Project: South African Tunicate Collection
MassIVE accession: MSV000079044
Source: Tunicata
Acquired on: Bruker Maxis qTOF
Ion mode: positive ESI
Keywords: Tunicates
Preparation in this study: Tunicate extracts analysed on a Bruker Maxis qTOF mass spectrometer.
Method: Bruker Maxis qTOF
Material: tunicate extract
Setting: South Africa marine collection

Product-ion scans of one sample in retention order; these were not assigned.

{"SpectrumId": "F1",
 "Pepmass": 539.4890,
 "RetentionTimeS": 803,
 "ions": {"131.083": 6, "134.095": 6, "162.120": 5, "282.276": 6, "288.256": 5, "329.301": 6, "343.316": 7, "385.356": 6, "397.360": 7, "521.500": 10, "523.501": 100, "524.506": 34, "537.428": 12, "539.495": 51}}

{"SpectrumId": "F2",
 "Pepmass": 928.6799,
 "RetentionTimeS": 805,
 "ions": {"259.097": 16, "277.107": 23, "287.090": 14, "305.101": 36, "323.113": 83, "324.113": 11, "362.161": 10, "759.508": 16, "816.545": 11, "868.657": 11, "871.627": 22, "872.628": 22, "926.668": 23, "928.684": 100}}

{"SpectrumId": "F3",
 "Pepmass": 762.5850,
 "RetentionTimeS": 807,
 "ions": {"163.073": 4, "288.125": 5, "352.134": 5, "362.202": 6, "474.320": 6, "492.329": 7, "538.340": 12, "539.345": 10, "549.401": 4, "604.456": 5, "606.477": 4, "650.460": 26, "651.466": 10, "762.586": 100}}

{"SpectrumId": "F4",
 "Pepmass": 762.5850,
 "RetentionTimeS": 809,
 "ions": {"215.106": 13, "250.104": 11, "288.128": 10, "362.195": 15, "390.186": 11, "418.259": 13, "492.330": 25, "530.378": 10, "538.338": 19, "539.349": 10, "650.458": 43, "651.463": 21, "759.563": 11, "762.588": 100}}

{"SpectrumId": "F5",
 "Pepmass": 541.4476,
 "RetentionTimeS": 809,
 "ions": {"145.102": 10, "163.112": 7, "303.275": 8, "314.266": 8, "337.127": 8, "343.316": 17, "397.356": 7, "405.319": 12, "454.410": 8, "523.499": 100, "524.503": 42, "525.510": 8, "526.496": 8, "539.492": 37}}

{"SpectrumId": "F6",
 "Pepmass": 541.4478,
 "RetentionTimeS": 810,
 "ions": {"243.219": 8, "316.294": 13, "331.312": 10, "385.344": 9, "405.327": 9, "473.393": 8, "474.398": 10, "521.531": 8, "523.501": 100, "524.503": 40, "525.511": 26, "539.276": 9, "539.495": 47, "541.453": 30}}

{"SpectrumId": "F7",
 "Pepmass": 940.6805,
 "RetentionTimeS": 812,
 "ions": {"170.112": 9, "328.163": 8, "333.096": 12, "361.102": 6, "374.162": 6, "375.161": 9, "392.175": 8, "657.443": 8, "677.567": 5, "768.537": 8, "880.664": 10, "938.638": 6, "940.689": 100}}

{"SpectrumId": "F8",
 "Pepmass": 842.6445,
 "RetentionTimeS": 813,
 "ions": {"51.916": 14, "235.101": 11, "279.084": 26, "280.098": 17, "477.335": 12, "561.367": 13, "616.386": 13, "621.358": 16, "728.519": 31, "730.518": 18, "733.493": 33, "785.591": 27, "840.639": 29, "842.651": 100}}

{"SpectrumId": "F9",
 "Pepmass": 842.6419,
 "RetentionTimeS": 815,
 "ions": {"235.105": 43, "251.096": 43, "391.285": 70, "449.232": 47, "521.310": 51, "571.404": 53, "621.361": 56, "728.513": 53, "730.528": 100, "731.530": 46, "733.486": 87, "734.495": 38, "785.592": 65, "840.644": 100}}

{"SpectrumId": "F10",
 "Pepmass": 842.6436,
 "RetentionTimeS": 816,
 "ions": {"235.100": 11, "251.089": 8, "279.088": 10, "509.240": 13, "561.334": 8, "618.381": 9, "621.348": 10, "729.525": 13, "730.529": 11, "731.523": 15, "733.481": 23, "785.583": 13, "840.635": 20, "842.648": 100}}

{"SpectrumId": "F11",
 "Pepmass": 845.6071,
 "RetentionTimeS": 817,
 "ions": {"207.099": 6, "235.098": 7, "279.089": 10, "297.097": 6, "561.341": 4, "730.517": 4, "733.486": 8, "734.504": 6, "785.586": 9, "786.596": 5, "842.647": 28, "842.759": 4, "843.653": 20, "845.613": 100}}

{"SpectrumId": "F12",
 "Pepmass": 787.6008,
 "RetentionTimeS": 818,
 "ions": {"122.100": 3, "152.056": 5, "184.069": 3, "787.604": 100}}

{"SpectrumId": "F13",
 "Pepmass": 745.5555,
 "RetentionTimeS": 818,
 "ions": {"274.189": 7, "336.162": 7, "392.167": 5, "409.187": 5, "521.313": 6, "522.313": 5, "523.314": 7, "633.431": 19, "634.435": 7, "709.383": 9, "743.612": 5, "745.561": 100}}

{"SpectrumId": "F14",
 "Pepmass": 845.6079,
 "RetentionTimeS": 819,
 "ions": {"235.097": 8, "261.077": 5, "279.087": 22, "297.096": 10, "561.339": 5, "673.465": 8, "674.471": 6, "733.486": 15, "734.494": 6, "785.590": 17, "786.593": 9, "842.643": 16, "843.651": 12, "845.611": 100}}

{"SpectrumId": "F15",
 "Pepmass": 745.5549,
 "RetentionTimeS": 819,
 "ions": {"409.181": 3, "521.304": 15, "522.312": 5, "633.433": 20, "634.432": 23, "635.456": 5, "745.558": 100}}

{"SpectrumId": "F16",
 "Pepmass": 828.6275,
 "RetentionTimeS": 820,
 "ions": {"207.136": 22, "222.159": 10, "223.167": 11, "235.097": 13, "279.084": 10, "279.154": 10, "322.207": 9, "391.282": 100, "392.283": 27, "410.226": 10, "575.427": 30, "825.591": 9, "826.651": 11, "828.629": 85}}

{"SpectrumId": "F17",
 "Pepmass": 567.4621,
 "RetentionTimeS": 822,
 "ions": {"311.316": 7, "331.309": 19, "357.330": 8, "371.344": 6, "399.377": 6, "451.411": 5, "453.417": 6, "455.434": 5, "467.433": 5, "479.437": 6, "549.514": 100, "550.518": 61, "551.523": 24, "567.461": 17}}

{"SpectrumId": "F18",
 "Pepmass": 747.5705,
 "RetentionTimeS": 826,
 "ions": {"506.315": 4, "521.316": 8, "523.317": 14, "635.447": 24, "636.453": 10, "637.457": 4, "699.777": 4, "709.383": 9, "711.379": 5, "743.575": 14, "744.579": 12, "745.559": 23, "745.806": 5, "747.572": 100}}

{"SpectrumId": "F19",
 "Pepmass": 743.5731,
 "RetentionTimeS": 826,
 "ions": {"169.048": 20, "241.067": 12, "325.193": 14, "483.348": 12, "521.305": 22, "523.336": 21, "524.315": 12, "595.457": 10, "597.870": 13, "633.429": 34, "634.544": 11, "635.447": 60, "636.450": 13, "743.573": 100}}

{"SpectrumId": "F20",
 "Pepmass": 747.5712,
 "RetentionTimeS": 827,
 "ions": {"336.165": 3, "505.302": 3, "523.326": 7, "633.433": 3, "634.422": 3, "635.446": 18, "636.456": 8, "637.461": 2, "709.373": 6, "710.378": 3, "743.580": 6, "744.578": 10, "745.555": 12, "747.573": 100}}

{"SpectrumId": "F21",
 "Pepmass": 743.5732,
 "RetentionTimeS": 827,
 "ions": {"241.071": 13, "411.199": 27, "484.334": 20, "505.306": 23, "523.312": 15, "523.352": 24, "605.580": 14, "633.426": 25, "635.449": 47, "635.525": 13, "636.457": 31, "738.531": 20, "740.493": 18, "743.573": 100}}

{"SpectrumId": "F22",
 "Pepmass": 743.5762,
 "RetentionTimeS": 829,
 "ions": {"152.057": 28, "411.191": 22, "521.315": 50, "523.329": 30, "523.403": 37, "634.433": 48, "635.445": 94, "741.195": 34, "743.580": 100}}

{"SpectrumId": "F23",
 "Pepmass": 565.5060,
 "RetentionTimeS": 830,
 "ions": {"310.314": 7, "316.291": 6, "413.387": 12, "441.384": 16, "451.401": 9, "453.416": 9, "467.433": 17, "468.439": 9, "548.495": 5, "549.511": 25, "550.517": 7, "563.430": 7, "563.489": 7, "565.509": 100}}

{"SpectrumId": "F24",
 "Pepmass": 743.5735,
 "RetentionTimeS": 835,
 "ions": {"185.077": 21, "241.069": 21, "521.308": 33, "523.325": 38, "633.438": 26, "634.446": 26, "635.445": 100, "636.457": 29}}

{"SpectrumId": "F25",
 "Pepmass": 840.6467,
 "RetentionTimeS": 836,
 "ions": {"205.088": 22, "233.080": 49, "261.077": 39, "279.089": 100, "297.099": 53, "298.101": 13, "403.289": 14, "417.292": 13, "561.340": 21, "652.471": 11, "733.485": 37, "785.586": 30, "786.603": 23, "838.487": 11}}

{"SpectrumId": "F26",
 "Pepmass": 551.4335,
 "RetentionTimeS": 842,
 "ions": {"133.117": 6, "317.295": 6, "397.372": 5, "410.345": 6, "411.380": 6, "441.389": 6, "442.385": 7, "464.419": 6, "497.436": 6, "531.480": 6, "537.514": 100, "538.513": 7, "549.474": 7, "551.432": 22}}

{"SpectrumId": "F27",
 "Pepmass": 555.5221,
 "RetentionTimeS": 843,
 "ions": {"135.090": 5, "287.250": 4, "315.281": 5, "318.300": 5, "453.421": 5, "454.428": 5, "535.486": 4, "537.514": 100, "538.517": 62, "539.521": 19, "540.532": 5, "541.515": 6, "553.277": 8, "553.511": 21}}

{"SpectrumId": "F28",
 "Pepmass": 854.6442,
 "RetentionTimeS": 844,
 "ions": {"135.040": 2, "317.211": 2, "428.243": 2, "518.284": 2, "612.386": 2, "630.395": 5, "742.523": 16, "743.526": 7, "744.524": 3, "798.575": 2, "851.120": 2, "851.593": 2, "852.563": 3, "854.649": 100}}

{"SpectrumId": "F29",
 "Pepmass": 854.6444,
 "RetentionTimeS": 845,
 "ions": {"345.215": 2, "438.381": 2, "500.255": 2, "562.896": 2, "612.383": 2, "613.383": 2, "630.397": 6, "631.400": 2, "742.524": 17, "743.519": 9, "744.524": 3, "818.128": 1, "852.544": 2, "854.648": 100}}

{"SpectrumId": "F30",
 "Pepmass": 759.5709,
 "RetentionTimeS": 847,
 "ions": {"184.072": 4, "247.838": 4, "261.191": 4, "423.192": 4, "517.305": 4, "535.327": 10, "536.332": 5, "647.448": 22, "648.454": 17, "649.459": 7, "701.572": 4, "756.605": 6, "757.384": 4, "759.576": 100}}

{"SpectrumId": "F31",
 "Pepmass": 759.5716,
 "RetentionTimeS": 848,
 "ions": {"164.008": 1, "184.074": 2, "325.206": 1, "423.201": 5, "517.312": 4, "518.330": 2, "535.326": 15, "536.326": 5, "647.453": 23, "648.455": 13, "649.456": 4, "757.551": 2, "757.626": 1, "759.578": 100}}

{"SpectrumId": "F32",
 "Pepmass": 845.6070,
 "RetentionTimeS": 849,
 "ions": {"205.090": 17, "251.090": 8, "279.087": 23, "280.092": 8, "297.099": 19, "298.104": 6, "561.336": 6, "673.479": 9, "733.494": 5, "785.592": 6, "786.599": 6, "787.594": 9, "843.597": 5, "845.613": 100}}

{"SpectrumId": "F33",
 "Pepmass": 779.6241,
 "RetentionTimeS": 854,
 "ions": {"168.060": 4, "184.075": 100, "185.078": 9, "185.103": 4, "186.077": 6, "501.283": 4, "513.954": 4, "591.542": 12, "592.542": 5, "592.586": 6, "598.344": 4, "768.050": 4, "777.643": 9, "779.618": 23}}
